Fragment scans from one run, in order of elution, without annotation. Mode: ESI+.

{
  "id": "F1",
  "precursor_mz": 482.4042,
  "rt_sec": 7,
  "ions": [[482.4037, 1.00], [465.3758, 0.19], [447.1251, 0.02], [299.0685, 0.03], [283.1758, 0.86], [283.0474, 0.02], [281.0486, 0.05], [239.1541, 0.03], [195.1358, 0.02], [195.1210, 0.04], [195.0351, 0.04], [177.1104, 0.11], [133.0856, 0.17], [89.0595, 0.15]]
}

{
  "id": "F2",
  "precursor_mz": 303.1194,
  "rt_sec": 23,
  "ions": [[303.1203, 1.00], [244.9560, 0.01], [244.7843, 0.01], [243.0071, 0.01], [220.9402, 0.07], [220.8994, 0.01], [186.9951, 0.01], [138.9380, 0.17], [136.9402, 0.02], [122.9636, 0.01], [112.8945, 0.05]]
}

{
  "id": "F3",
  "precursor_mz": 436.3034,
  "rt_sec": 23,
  "ions": [[436.3002, 1.00], [398.0210, 0.09], [376.0237, 0.42], [137.9396, 0.05], [136.9387, 0.31], [114.8895, 0.21], [112.8955, 0.23]]
}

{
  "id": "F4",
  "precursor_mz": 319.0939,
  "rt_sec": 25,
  "ions": [[319.0921, 0.56], [274.9091, 0.02], [236.9151, 0.22], [234.9169, 0.03], [220.9412, 0.43], [218.9413, 0.21], [138.9380, 1.00], [136.9399, 0.55]]
}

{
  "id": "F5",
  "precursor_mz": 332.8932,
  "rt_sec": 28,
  "ions": [[332.8911, 0.25], [272.9473, 0.05], [234.9172, 0.87], [136.9403, 1.00], [97.0779, 0.03], [96.9253, 0.02]]
}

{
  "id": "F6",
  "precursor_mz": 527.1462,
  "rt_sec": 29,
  "ions": [[527.1488, 0.13], [291.0528, 1.00], [275.0579, 0.26]]
}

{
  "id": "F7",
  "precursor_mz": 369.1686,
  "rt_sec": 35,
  "ions": [[369.1682, 1.00], [352.2455, 0.24], [324.9998, 0.16], [277.2176, 0.22], [185.0942, 0.06], [105.0707, 0.42], [101.0623, 0.04], [82.9831, 0.04], [59.0644, 0.10]]
}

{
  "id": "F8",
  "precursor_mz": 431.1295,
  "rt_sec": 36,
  "ions": [[414.1908, 0.03], [413.2980, 0.04], [395.3040, 0.03], [302.0051, 0.05], [297.1361, 0.11], [279.1203, 0.03], [237.1084, 0.03], [237.0826, 0.12], [195.0365, 1.00], [133.0677, 0.15], [116.9686, 0.25]]
}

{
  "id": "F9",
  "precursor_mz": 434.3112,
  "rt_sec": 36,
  "ions": [[434.3110, 0.72], [417.2166, 1.00], [416.2116, 0.03], [399.2093, 0.02], [283.1438, 0.08], [282.1405, 0.05], [137.0867, 0.04], [136.0845, 0.11], [135.0809, 0.16], [121.0926, 0.07], [120.0895, 0.27], [119.0861, 0.39], [107.0865, 0.03], [59.0635, 0.12]]
}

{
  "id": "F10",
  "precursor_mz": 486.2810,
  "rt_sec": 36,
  "ions": [[486.2856, 1.00], [469.3542, 0.04], [469.3361, 0.07], [451.3431, 0.04], [451.2771, 0.06], [426.1241, 0.06], [409.3252, 0.02], [387.1813, 0.04], [279.1520, 0.03], [135.1099, 0.02], [133.0861, 0.03], [121.0670, 0.02], [100.1137, 0.30], [83.0859, 0.05]]
}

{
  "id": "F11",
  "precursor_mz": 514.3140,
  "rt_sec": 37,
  "ions": [[514.3143, 1.00], [512.6656, 0.01], [454.1591, 0.01], [415.2101, 0.15], [281.1399, 0.02], [135.0811, 0.02], [119.0862, 0.09], [100.1135, 0.19], [83.0872, 0.02], [55.0576, 0.01]]
}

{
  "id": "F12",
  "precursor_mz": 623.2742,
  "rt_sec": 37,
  "ions": [[563.1602, 0.03], [454.1719, 0.04], [453.1618, 0.06], [437.1897, 0.04], [415.2104, 0.06], [387.1882, 0.02], [387.1654, 0.03], [281.1410, 0.03], [237.1013, 1.00], [209.2010, 0.11], [209.1561, 0.02], [209.0795, 0.04], [208.0777, 0.09], [194.0946, 0.11]]
}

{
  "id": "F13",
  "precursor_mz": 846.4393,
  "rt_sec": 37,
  "ions": [[846.4377, 0.16], [432.2370, 0.41], [415.2104, 1.00], [281.1384, 0.08], [135.0815, 0.04], [119.0866, 0.12]]
}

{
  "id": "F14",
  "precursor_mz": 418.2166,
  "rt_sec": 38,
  "ions": [[418.2193, 1.00], [298.1229, 0.04], [265.1089, 0.10], [147.0621, 0.03], [137.0880, 0.03], [136.0825, 0.03], [135.0802, 0.04], [134.0655, 0.03], [129.0566, 0.03], [121.0924, 0.17], [120.0895, 0.59], [119.0857, 0.71], [118.0691, 0.05], [91.0559, 0.07]]
}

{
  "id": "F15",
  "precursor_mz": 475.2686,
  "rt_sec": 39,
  "ions": [[475.2682, 1.00], [458.2183, 0.01], [376.2567, 0.16], [292.1963, 0.01], [119.0850, 0.01], [100.1140, 0.02], [60.0655, 0.04], [59.0626, 0.21]]
}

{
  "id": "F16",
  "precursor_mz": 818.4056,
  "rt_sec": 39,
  "ions": [[818.4116, 0.15], [432.2356, 0.50], [415.2115, 1.00], [404.2043, 0.14], [387.1793, 0.26], [281.1394, 0.06], [267.1224, 0.02], [135.0800, 0.03], [119.0850, 0.11]]
}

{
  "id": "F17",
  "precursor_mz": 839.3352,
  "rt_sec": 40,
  "ions": [[839.3405, 0.13], [453.1671, 1.00], [425.1347, 0.30]]
}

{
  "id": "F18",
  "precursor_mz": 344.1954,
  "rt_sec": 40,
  "ions": [[344.1945, 0.75], [327.1968, 0.06], [327.0758, 0.89], [286.1435, 0.57], [285.2037, 0.08], [251.0469, 0.06], [215.0203, 0.06], [201.0550, 0.36], [183.1717, 0.07], [152.0633, 0.08], [145.0652, 0.06], [133.0845, 0.06], [85.0288, 0.38], [59.0630, 1.00]]
}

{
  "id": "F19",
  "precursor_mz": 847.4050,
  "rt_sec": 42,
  "ions": [[433.2400, 0.43], [432.2361, 0.44], [416.2133, 0.95], [415.2093, 1.00], [282.1410, 0.04], [281.1368, 0.08], [135.0801, 0.05], [120.0887, 0.04], [119.0856, 0.16]]
}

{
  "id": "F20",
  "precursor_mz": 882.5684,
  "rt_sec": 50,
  "ions": [[882.5667, 0.43], [567.4004, 0.04], [514.3173, 0.27], [468.3639, 1.00], [468.2888, 0.17], [468.1860, 0.19], [467.1856, 0.16], [454.1667, 0.05], [433.3386, 0.04], [432.2318, 0.10], [415.3195, 0.40], [415.2090, 0.47], [397.3046, 0.26], [119.0877, 0.05]]
}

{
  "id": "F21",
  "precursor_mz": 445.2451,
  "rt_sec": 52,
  "ions": [[445.2420, 1.00], [428.3470, 0.01], [427.3171, 0.02], [409.3242, 0.01], [392.3181, 0.01], [385.2540, 0.01], [384.9771, 0.01], [364.3289, 0.01], [325.2127, 0.01], [325.1880, 0.01], [297.0009, 0.01], [271.2078, 0.01], [195.0346, 0.05], [59.0624, 0.27]]
}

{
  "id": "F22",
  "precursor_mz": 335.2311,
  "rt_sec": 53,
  "ions": [[335.2301, 0.51], [256.9613, 0.10], [59.0619, 1.00]]
}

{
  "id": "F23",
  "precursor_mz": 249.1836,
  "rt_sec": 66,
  "ions": [[249.1859, 1.00], [193.1225, 0.42], [161.0928, 0.06], [147.1188, 0.04], [137.0581, 0.14], [133.0589, 0.03], [97.0611, 0.01], [57.0726, 0.06]]
}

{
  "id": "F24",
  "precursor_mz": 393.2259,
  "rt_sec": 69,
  "ions": [[393.2221, 0.37], [376.2569, 1.00], [358.3059, 0.06], [340.2853, 0.03], [302.1834, 0.08], [266.2418, 0.08], [167.0420, 0.04], [149.0221, 0.13], [113.0578, 0.05]]
}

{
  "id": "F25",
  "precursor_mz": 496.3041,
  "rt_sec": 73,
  "ions": [[479.3475, 0.08], [478.3202, 0.09], [478.2813, 0.11], [397.2006, 0.90], [283.1781, 0.18], [263.1280, 1.00], [186.0784, 0.09], [185.0694, 0.06], [184.0749, 0.32], [133.0835, 0.09], [119.0944, 0.04], [119.0842, 0.08], [100.1134, 0.92], [83.0851, 0.07]]
}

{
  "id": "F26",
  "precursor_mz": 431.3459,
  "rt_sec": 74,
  "ions": [[431.3473, 1.00], [372.2413, 0.02], [237.0838, 0.28], [195.0352, 0.17], [134.9797, 0.04], [116.9668, 0.07], [59.0628, 0.74]]
}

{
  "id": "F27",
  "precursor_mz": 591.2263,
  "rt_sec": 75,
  "ions": [[591.2311, 0.12], [574.2300, 0.07], [532.2418, 0.02], [531.2380, 0.04], [473.2849, 0.02], [397.2920, 0.04], [195.0355, 1.00], [134.9783, 0.02], [116.9679, 0.07]]
}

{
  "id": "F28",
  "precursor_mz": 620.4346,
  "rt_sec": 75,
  "ions": [[620.4328, 1.00], [603.4349, 0.05], [603.3989, 0.17], [576.1635, 0.03], [558.2626, 0.18], [514.2935, 0.07], [496.2935, 0.03], [473.2799, 0.03], [277.2162, 0.08], [233.1874, 0.03], [211.1293, 0.02], [177.1148, 0.04], [165.0885, 0.04], [133.0852, 0.03]]
}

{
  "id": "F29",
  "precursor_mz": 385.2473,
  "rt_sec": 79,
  "ions": [[385.2436, 1.00], [289.9344, 0.13], [119.0824, 0.06], [59.0851, 0.04], [59.0634, 0.57]]
}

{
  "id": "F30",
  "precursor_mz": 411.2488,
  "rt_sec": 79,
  "ions": [[411.2469, 1.00], [394.2213, 0.02], [376.2861, 0.06], [358.2729, 0.04], [351.1943, 0.02], [351.1660, 0.02], [351.0475, 0.01], [337.2086, 0.05], [291.1673, 0.05], [217.0168, 0.24], [150.0264, 0.04], [149.0250, 0.07], [97.0636, 0.01], [59.0645, 0.01]]
}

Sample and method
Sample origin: Homo sapiens
This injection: material: fasted plasma; clinical group: bipolar disorder (type I); method: positive mode QTOF
Dataset: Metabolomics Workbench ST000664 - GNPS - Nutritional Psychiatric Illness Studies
